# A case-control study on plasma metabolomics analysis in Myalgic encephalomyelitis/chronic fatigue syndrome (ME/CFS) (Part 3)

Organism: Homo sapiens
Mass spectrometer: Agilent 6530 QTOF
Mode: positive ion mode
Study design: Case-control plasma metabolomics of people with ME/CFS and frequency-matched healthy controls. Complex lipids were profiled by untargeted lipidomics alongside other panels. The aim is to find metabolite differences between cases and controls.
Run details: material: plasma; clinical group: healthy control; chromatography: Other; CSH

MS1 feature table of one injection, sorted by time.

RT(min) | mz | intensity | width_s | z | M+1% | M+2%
7.53 | 684.648 | 8.5e3 | 6 | - | - | -
7.53 | 670.635 | 4.0e3 | 5 | - | - | -
7.53 | 619.527 | 3.9e3 | 5 | - | - | -
7.53 | 214.089 | 2.7e3 | 9 | - | - | -
7.54 | 579.534 | 7.1e3 | 5 | - | - | -
7.54 | 242.121 | 4.2e3 | 34 | - | - | -
7.55 | 642.587 | 4.0e3 | 9 | 1 | 32 | -
7.55 | 765.578 | 6.4e3 | 99 | - | - | -
7.55 | 685.650 | 5.2e3 | 6 | - | - | -
7.55 | 281.164 | 3.1e3 | 4 | - | - | -
7.55 | 668.601 | 2.5e3 | 5 | - | - | -
7.56 | 670.625 | 2.5e3 | 7 | - | - | -
7.57 | 724.680 | 8.8e3 | 6 | - | - | -
7.57 | 300.146 | 6.1e3 | 13 | - | - | -
7.57 | 792.608 | 4.8e3 | 12 | - | - | -
7.57 | 711.668 | 3.8e3 | 6 | - | - | -
7.57 | 196.864 | 2.9e3 | 7 | - | - | -
7.57 | 464.371 | 2.8e3 | 6 | - | - | -
7.57 | 436.330 | 2.5e3 | 26 | - | - | -
7.57 | 450.355 | 2.4e3 | 20 | - | - | -
7.58 | 153.137 | 4.7e3 | 5 | - | - | -
7.58 | 667.604 | 3.3e3 | 5 | - | - | -
7.58 | 272.261 | 3.1e3 | 2 | - | - | -
7.59 | 696.649 | 3.8e3 | 6 | - | - | -
7.59 | 178.119 | 3.4e3 | 11 | - | - | -
7.59 | 238.209 | 3.1e3 | 28 | - | - | -
7.59 | 520.884 | 2.4e3 | 3 | - | - | -
7.60 | 710.666 | 6.5e3 | 5 | - | - | -
7.60 | 605.550 | 5.2e3 | 4 | 1 | 51 | -
7.60 | 725.685 | 5.0e3 | 6 | 1 | 45 | -
7.60 | 645.546 | 3.3e3 | 5 | 1 | 60 | -
7.60 | 254.240 | 3.0e3 | 10 | - | - | -
7.62 | 228.105 | 3.6e3 | 10 | - | - | -
7.63 | 381.285 | 3.0e3 | 6 | - | - | -
7.63 | 806.622 | 2.9e3 | 13 | 1 | 81 | 58
7.64 | 1295.366 | 4.3e3 | 4 | 1 | 96 | 59
7.64 | 749.746 | 4.1e3 | 6 | - | - | -
7.64 | 566.946 | 3.8e3 | 60 | - | - | -
7.64 | 1294.354 | 3.1e3 | 5 | - | - | -
7.65 | 735.733 | 4.9e3 | 6 | 1 | 74 | 28
